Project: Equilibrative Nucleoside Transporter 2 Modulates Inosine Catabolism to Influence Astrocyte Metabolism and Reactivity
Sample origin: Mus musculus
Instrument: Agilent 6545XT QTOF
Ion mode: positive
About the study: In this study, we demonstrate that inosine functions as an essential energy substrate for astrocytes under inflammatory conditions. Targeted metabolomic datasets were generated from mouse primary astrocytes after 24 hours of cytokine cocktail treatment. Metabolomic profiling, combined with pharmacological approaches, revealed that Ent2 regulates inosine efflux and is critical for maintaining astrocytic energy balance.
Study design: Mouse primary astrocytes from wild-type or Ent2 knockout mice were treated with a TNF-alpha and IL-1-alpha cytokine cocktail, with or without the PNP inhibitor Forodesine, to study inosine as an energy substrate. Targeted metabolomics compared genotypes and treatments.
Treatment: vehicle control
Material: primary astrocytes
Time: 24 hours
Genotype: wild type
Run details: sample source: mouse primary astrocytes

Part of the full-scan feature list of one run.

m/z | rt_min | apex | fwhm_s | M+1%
152.107 | 13.13 | 3.6e2 | 24 | -
159.168 | 13.14 | 4.4e2 | 25 | -
155.070 | 13.15 | 5.3e2 | 299 | -
165.090 | 13.16 | 2.6e2 | 3 | -
117.110 | 13.18 | 8.8e2 | 68 | -
128.070 | 13.18 | 4.5e2 | 68 | -
444.403 | 13.18 | 3.1e2 | 3 | -
55.054 | 13.18 | 3.0e2 | 5 | -
169.086 | 13.19 | 5.8e2 | 274 | -
109.064 | 13.19 | 5.2e2 | 3 | -
85.065 | 13.19 | 3.9e2 | 48 | -
102.091 | 13.19 | 3.4e2 | 17 | -
181.126 | 13.20 | 3.3e2 | 2 | -
196.169 | 13.20 | 8.8e2 | 84 | -
108.080 | 13.20 | 3.5e2 | 6 | -
463.317 | 13.20 | 3.3e2 | 13 | -
255.195 | 13.21 | 2.9e2 | 6 | -
103.086 | 13.22 | 8.5e2 | 128 | -
85.084 | 13.22 | 3.9e2 | 25 | -
266.865 | 13.22 | 3.1e2 | 15 | -
193.122 | 13.22 | 2.7e2 | 5 | -
114.092 | 13.22 | 2.6e2 | 2 | -
253.227 | 13.23 | 3.3e2 | 8 | -
88.112 | 13.23 | 2.6e2 | 4 | -
95.060 | 13.25 | 3.1e2 | 3 | -
253.180 | 13.25 | 2.5e2 | 3 | -
180.102 | 13.28 | 4.3e2 | 28 | -
111.044 | 13.30 | 4.1e2 | 16 | -
239.127 | 13.30 | 3.3e2 | 27 | -
169.133 | 13.31 | 5.3e2 | 97 | -
181.126 | 13.31 | 4.4e2 | 6 | -
131.163 | 13.31 | 3.2e2 | 14 | -
214.179 | 13.32 | 3.8e2 | 52 | -
82.914 | 13.33 | 4.2e2 | 27 | -
135.080 | 13.33 | 2.6e2 | 6 | -
86.060 | 13.34 | 1.2e3 | 199 | -
109.064 | 13.35 | 4.4e2 | 6 | -
110.060 | 13.35 | 3.3e2 | 14 | -
168.106 | 13.35 | 2.3e2 | 4 | -
96.080 | 13.36 | 3.4e2 | 2 | -
108.044 | 13.38 | 4.1e2 | 9 | -
123.055 | 13.38 | 3.7e2 | 22 | -
255.195 | 13.38 | 3.1e2 | 4 | -
112.095 | 13.40 | 4.9e2 | 162 | -
137.106 | 13.40 | 2.7e2 | 5 | -
113.045 | 13.40 | 2.5e2 | 5 | -
124.086 | 13.41 | 5.1e2 | 85 | -
181.128 | 13.43 | 3.0e2 | 2 | -
141.091 | 13.44 | 3.3e2 | 7 | -
109.065 | 13.45 | 4.9e2 | 17 | -
185.118 | 13.45 | 3.7e2 | 6 | -
108.080 | 13.47 | 4.2e2 | 12 | -
82.066 | 13.47 | 3.7e2 | 5 | -
88.112 | 13.48 | 3.2e2 | 3 | -
127.074 | 13.49 | 5.7e2 | 167 | -
239.127 | 13.49 | 3.6e2 | 7 | -
253.227 | 13.50 | 3.6e2 | 16 | -
118.122 | 13.50 | 4.7e2 | 78 | -
181.132 | 13.50 | 2.5e2 | 4 | -
123.117 | 13.51 | 3.8e2 | 23 | -
181.124 | 13.51 | 3.3e2 | 4 | -
141.092 | 13.52 | 2.7e2 | 6 | -
444.402 | 13.53 | 2.4e2 | 4 | -
152.107 | 13.54 | 3.3e2 | 9 | -
123.055 | 13.54 | 3.1e2 | 9 | -
111.044 | 13.55 | 2.7e2 | 3 | -
95.060 | 13.55 | 3.1e2 | 8 | -
108.044 | 13.57 | 3.4e2 | 5 | -
463.317 | 13.59 | 3.3e2 | 17 | -
82.065 | 13.60 | 3.1e2 | 9 | -
138.128 | 13.62 | 2.7e2 | 11 | -
239.127 | 13.64 | 2.8e2 | 6 | -
112.076 | 13.65 | 5.1e2 | 51 | -
110.097 | 13.65 | 3.6e2 | 9 | -
124.086 | 13.67 | 4.6e2 | 80 | -
204.226 | 13.67 | 3.3e2 | 7 | -
485.429 | 13.68 | 2.5e2 | 7 | -
124.025 | 13.70 | 2.6e2 | 5 | -
111.044 | 13.70 | 3.1e2 | 4 | -
131.163 | 13.70 | 2.7e2 | 11 | -
88.112 | 13.73 | 3.5e2 | 12 | -
108.080 | 13.73 | 2.9e2 | 11 | -
180.102 | 13.75 | 3.5e2 | 11 | -
124.076 | 13.75 | 5.8e2 | 14 | -
274.910 | 13.76 | 2.8e2 | 7 | -
82.065 | 13.77 | 3.6e2 | 14 | -
222.113 | 13.78 | 4.1e2 | 70 | -
109.065 | 13.79 | 4.4e2 | 2 | -
93.070 | 13.79 | 3.8e2 | 14 | -
214.179 | 13.80 | 2.9e2 | 13 | -
198.197 | 13.80 | 3.5e2 | 9 | -
108.080 | 13.82 | 3.2e2 | 4 | -
137.106 | 13.82 | 3.2e2 | 2 | -
413.265 | 13.84 | 3.0e2 | 15 | -
100.083 | 13.85 | 4.0e2 | 9 | -
96.080 | 13.85 | 3.4e2 | 10 | -
152.107 | 13.88 | 3.1e2 | 7 | -
107.086 | 13.90 | 2.9e2 | 9 | -
180.102 | 13.90 | 2.8e2 | 3 | -
112.076 | 13.94 | 3.9e2 | 15 | -
78.956 | 13.94 | 2.7e2 | 4 | -
437.097 | 13.94 | 2.6e2 | 4 | -
96.080 | 13.99 | 2.8e2 | 4 | -
110.059 | 13.99 | 2.7e2 | 6 | -
82.914 | 14.00 | 2.9e2 | 5 | -
129.102 | 14.04 | 1.0e3 | 42 | -
110.096 | 14.04 | 4.3e2 | 14 | -
75.092 | 14.04 | 3.4e2 | 5 | -
82.066 | 14.04 | 3.4e2 | 5 | -
217.104 | 14.05 | 2.6e2 | 2 | -
127.074 | 14.06 | 3.7e2 | 3 | -
483.414 | 14.06 | 3.2e2 | 15 | -
101.060 | 14.06 | 3.2e2 | 8 | -
169.086 | 14.08 | 3.5e2 | 6 | -
79.054 | 14.08 | 2.7e2 | 3 | -
180.102 | 14.09 | 3.0e2 | 4 | -
100.083 | 14.09 | 2.7e2 | 4 | -
156.139 | 14.10 | 4.8e2 | 10 | -
81.913 | 14.10 | 4.2e2 | 19 | -
91.054 | 14.10 | 3.3e2 | 10 | -
82.914 | 14.10 | 3.3e2 | 16 | -
115.076 | 14.10 | 3.1e2 | 5 | -
113.060 | 14.10 | 3.1e2 | 3 | -
169.133 | 14.10 | 3.0e2 | 8 | -
77.038 | 14.13 | 2.7e2 | 2 | -
73.085 | 14.14 | 3.2e2 | 7 | -
124.076 | 14.16 | 5.7e2 | 14 | -
96.080 | 14.18 | 3.9e2 | 10 | -
79.054 | 14.19 | 2.6e2 | 3 | -
99.044 | 14.19 | 3.9e2 | 14 | -
113.060 | 14.19 | 3.3e2 | 6 | -
174.160 | 14.21 | 3.6e2 | 19 | -
195.138 | 14.22 | 2.5e2 | 3 | -
75.092 | 14.23 | 3.8e2 | 19 | -
485.430 | 14.24 | 3.8e2 | 50 | -
425.362 | 14.24 | 2.7e2 | 7 | -
142.122 | 14.26 | 3.2e2 | 2 | -
101.060 | 14.27 | 2.8e2 | 3 | -
139.051 | 14.28 | 3.2e2 | 9 | -
118.122 | 14.28 | 3.2e2 | 3 | -
94.065 | 14.29 | 5.2e2 | 36 | -
483.414 | 14.29 | 3.7e2 | 9 | -
184.920 | 14.30 | 2.4e2 | 3 | -
156.138 | 14.32 | 4.1e2 | 4 | -
105.954 | 14.34 | 4.1e2 | 136 | -
262.981 | 14.36 | 3.0e2 | 3 | -
153.138 | 14.37 | 4.1e2 | 47 | -
184.920 | 14.37 | 2.7e2 | 6 | -
162.899 | 14.39 | 3.6e2 | 12 | -
97.065 | 14.39 | 5.2e2 | 3 | -
483.413 | 14.44 | 3.6e2 | 15 | -
96.080 | 14.45 | 2.9e2 | 7 | -
118.122 | 14.46 | 3.1e2 | 12 | -
174.161 | 14.47 | 2.5e2 | 6 | -
97.065 | 14.50 | 5.7e2 | 5 | -
113.060 | 14.50 | 2.7e2 | 4 | -
195.138 | 14.51 | 3.4e2 | 7 | -
95.060 | 14.52 | 3.4e2 | 4 | -
263.145 | 14.54 | 3.0e2 | 8 | -
340.881 | 14.54 | 3.2e2 | 7 | -
168.945 | 14.54 | 2.6e2 | 6 | -
112.076 | 14.55 | 3.3e2 | 3 | -
183.102 | 14.57 | 2.5e2 | 3 | -
101.060 | 14.58 | 2.9e2 | 8 | -
84.964 | 14.58 | 2.7e2 | 15 | -
81.913 | 14.59 | 2.9e2 | 10 | -
78.956 | 14.59 | 3.5e2 | 8 | -
99.044 | 14.59 | 3.1e2 | 6 | -
119.086 | 14.59 | 2.8e2 | 5 | -
180.979 | 14.61 | 2.4e2 | 6 | -
123.092 | 14.62 | 2.8e2 | 6 | -
156.139 | 14.63 | 3.0e2 | 9 | -
263.145 | 14.64 | 3.8e2 | 4 | -
73.085 | 14.64 | 4.8e2 | 53 | -
81.913 | 14.64 | 3.5e2 | 11 | -
107.086 | 14.65 | 2.4e2 | 3 | -
93.070 | 14.67 | 2.7e2 | 4 | -
100.083 | 14.67 | 2.3e2 | 5 | -
94.065 | 14.69 | 3.0e2 | 5 | -
184.920 | 14.69 | 2.6e2 | 14 | -
176.875 | 14.70 | 3.7e2 | 34 | -
169.086 | 14.71 | 2.6e2 | 5 | -
91.054 | 14.73 | 3.4e2 | 6 | -
156.139 | 14.74 | 3.6e2 | 8 | -
391.284 | 14.74 | 3.1e2 | 17 | -
109.101 | 14.74 | 3.1e2 | 5 | -
115.076 | 14.74 | 2.9e2 | 4 | -
340.881 | 14.75 | 3.1e2 | 8 | -
113.060 | 14.76 | 4.0e2 | 25 | -
174.160 | 14.76 | 3.2e2 | 3 | -
139.051 | 14.76 | 2.8e2 | 10 | -
99.044 | 14.78 | 3.8e2 | 5 | -
77.038 | 14.79 | 3.3e2 | 7 | -
91.054 | 14.79 | 3.2e2 | 3 | -
213.208 | 14.79 | 3.0e2 | 4 | -
393.286 | 14.79 | 3.7e2 | 40 | -
125.025 | 14.79 | 2.6e2 | 2 | -
184.920 | 14.82 | 3.1e2 | 4 | -
93.070 | 14.84 | 3.7e2 | 6 | -
112.076 | 14.84 | 2.9e2 | 5 | -
195.138 | 14.85 | 3.4e2 | 6 | -
96.080 | 14.85 | 3.3e2 | 21 | -
97.065 | 14.86 | 6.4e2 | 20 | -
91.054 | 14.86 | 3.4e2 | 2 | -
125.025 | 14.86 | 2.7e2 | 4 | -
109.065 | 14.87 | 3.2e2 | 2 | -
82.065 | 14.91 | 3.6e2 | 24 | -
391.284 | 14.91 | 3.1e2 | 7 | -
82.914 | 14.92 | 3.8e2 | 13 | -
123.091 | 14.94 | 4.1e2 | 4 | -
93.070 | 14.94 | 2.8e2 | 11 | -
162.899 | 14.95 | 3.5e2 | 12 | -
142.035 | 14.95 | 3.3e2 | 11 | -
101.060 | 14.95 | 2.5e2 | 8 | -
139.050 | 14.96 | 2.5e2 | 4 | -
95.060 | 14.98 | 2.8e2 | 4 | -
97.065 | 14.99 | 6.2e2 | 24 | -
82.065 | 15.00 | 3.8e2 | 38 | -
119.087 | 15.00 | 2.9e2 | 20 | -
485.430 | 15.01 | 3.2e2 | 14 | -
196.169 | 15.02 | 5.1e2 | 53 | -
195.137 | 15.04 | 2.6e2 | 5 | -
109.101 | 15.05 | 3.7e2 | 7 | -
81.913 | 15.05 | 3.4e2 | 15 | -
157.975 | 15.05 | 3.1e2 | 5 | -
96.080 | 15.06 | 3.5e2 | 5 | -
99.044 | 15.07 | 3.2e2 | 8 | -
142.122 | 15.07 | 3.1e2 | 9 | -
91.054 | 15.08 | 3.8e2 | 30 | -
176.875 | 15.09 | 2.9e2 | 9 | -
213.207 | 15.09 | 2.5e2 | 6 | -
115.076 | 15.12 | 2.5e2 | 7 | -
372.829 | 15.13 | 4.8e2 | 109 | -
391.284 | 15.13 | 3.5e2 | 6 | -
183.101 | 15.13 | 3.2e2 | 8 | -
94.065 | 15.13 | 3.0e2 | 3 | -
112.076 | 15.14 | 3.5e2 | 18 | -
156.139 | 15.15 | 2.9e2 | 6 | -
485.429 | 15.16 | 3.1e2 | 4 | -
139.051 | 15.16 | 3.1e2 | 5 | -
169.133 | 15.16 | 2.6e2 | 3 | -
157.975 | 15.17 | 4.2e2 | 8 | -
263.145 | 15.17 | 2.9e2 | 3 | -
142.035 | 15.18 | 3.3e2 | 9 | -
78.956 | 15.20 | 3.2e2 | 9 | -
176.876 | 15.21 | 3.4e2 | 2 | -
162.899 | 15.21 | 3.3e2 | 8 | -
81.913 | 15.22 | 3.2e2 | 29 | -
100.082 | 15.23 | 2.8e2 | 5 | -
153.138 | 15.24 | 4.2e2 | 23 | -
340.882 | 15.24 | 2.9e2 | 10 | -
124.076 | 15.25 | 5.7e2 | 69 | -
82.914 | 15.25 | 2.8e2 | 3 | -
104.071 | 15.26 | 3.6e2 | 27 | -
93.070 | 15.26 | 3.4e2 | 12 | -
123.056 | 15.26 | 3.3e2 | 5 | -
391.284 | 15.26 | 3.2e2 | 13 | -
225.131 | 15.26 | 3.1e2 | 16 | -
96.080 | 15.27 | 3.7e2 | 12 | -
84.964 | 15.27 | 3.0e2 | 3 | -
118.122 | 15.29 | 3.9e2 | 50 | -
162.899 | 15.29 | 2.9e2 | 9 | -
180.101 | 15.30 | 2.9e2 | 3 | -
125.025 | 15.32 | 3.0e2 | 4 | -
99.044 | 15.33 | 3.2e2 | 4 | -
119.088 | 15.33 | 3.2e2 | 5 | -
169.086 | 15.33 | 3.2e2 | 10 | -
176.875 | 15.34 | 3.0e2 | 7 | -
82.914 | 15.36 | 2.9e2 | 4 | -
340.882 | 15.36 | 2.6e2 | 2 | -
113.060 | 15.37 | 3.9e2 | 7 | -
142.122 | 15.42 | 3.3e2 | 5 | -
101.060 | 15.42 | 3.0e2 | 4 | -
97.065 | 15.43 | 6.2e2 | 6 | -
449.357 | 15.43 | 3.0e2 | 10 | -
199.192 | 15.46 | 3.4e2 | 5 | -
82.914 | 15.46 | 3.4e2 | 7 | -
143.019 | 15.46 | 3.2e2 | 15 | -
157.975 | 15.47 | 4.0e2 | 15 | -
123.092 | 15.48 | 3.3e2 | 9 | -
99.044 | 15.49 | 3.7e2 | 6 | -
79.054 | 15.51 | 3.1e2 | 5 | -
109.101 | 15.51 | 3.0e2 | 10 | -
449.358 | 15.53 | 3.5e2 | 5 | -
184.920 | 15.53 | 2.5e2 | 3 | -
425.362 | 15.55 | 3.3e2 | 6 | -
101.008 | 15.55 | 2.8e2 | 17 | -
139.051 | 15.57 | 3.6e2 | 10 | -
100.076 | 15.60 | 3.9e2 | 12 | -
91.054 | 15.60 | 3.3e2 | 3 | -
94.065 | 15.61 | 3.6e2 | 7 | -
104.071 | 15.63 | 4.2e2 | 9 | -
77.038 | 15.63 | 3.8e2 | 27 | -
142.035 | 15.63 | 2.6e2 | 4 | -
340.882 | 15.64 | 2.8e2 | 4 | -
143.018 | 15.66 | 3.2e2 | 8 | -
78.956 | 15.67 | 3.2e2 | 5 | -
123.055 | 15.68 | 2.9e2 | 8 | -
97.065 | 15.69 | 6.1e2 | 12 | -
142.123 | 15.69 | 2.4e2 | 6 | -
199.192 | 15.72 | 3.5e2 | 6 | -
82.914 | 15.72 | 3.2e2 | 9 | -
139.051 | 15.73 | 2.9e2 | 7 | -
100.082 | 15.74 | 3.8e2 | 7 | -
109.101 | 15.74 | 3.1e2 | 9 | -
393.286 | 15.74 | 2.9e2 | 23 | -
142.035 | 15.75 | 3.3e2 | 4 | -
483.414 | 15.75 | 2.9e2 | 3 | -
91.054 | 15.77 | 3.8e2 | 13 | -
195.137 | 15.78 | 2.8e2 | 3 | -
171.149 | 15.79 | 3.6e2 | 25 | -
152.108 | 15.79 | 3.2e2 | 8 | -
137.097 | 15.79 | 2.8e2 | 3 | -
143.019 | 15.80 | 3.5e2 | 10 | -
425.362 | 15.82 | 2.7e2 | 9 | -
100.076 | 15.83 | 3.9e2 | 7 | -
169.086 | 15.84 | 2.9e2 | 3 | -
82.914 | 15.85 | 2.7e2 | 5 | -
121.101 | 15.87 | 4.0e2 | 81 | -
55.054 | 15.88 | 3.4e2 | 9 | -
100.077 | 15.94 | 3.7e2 | 2 | -
96.080 | 15.95 | 3.4e2 | 4 | -
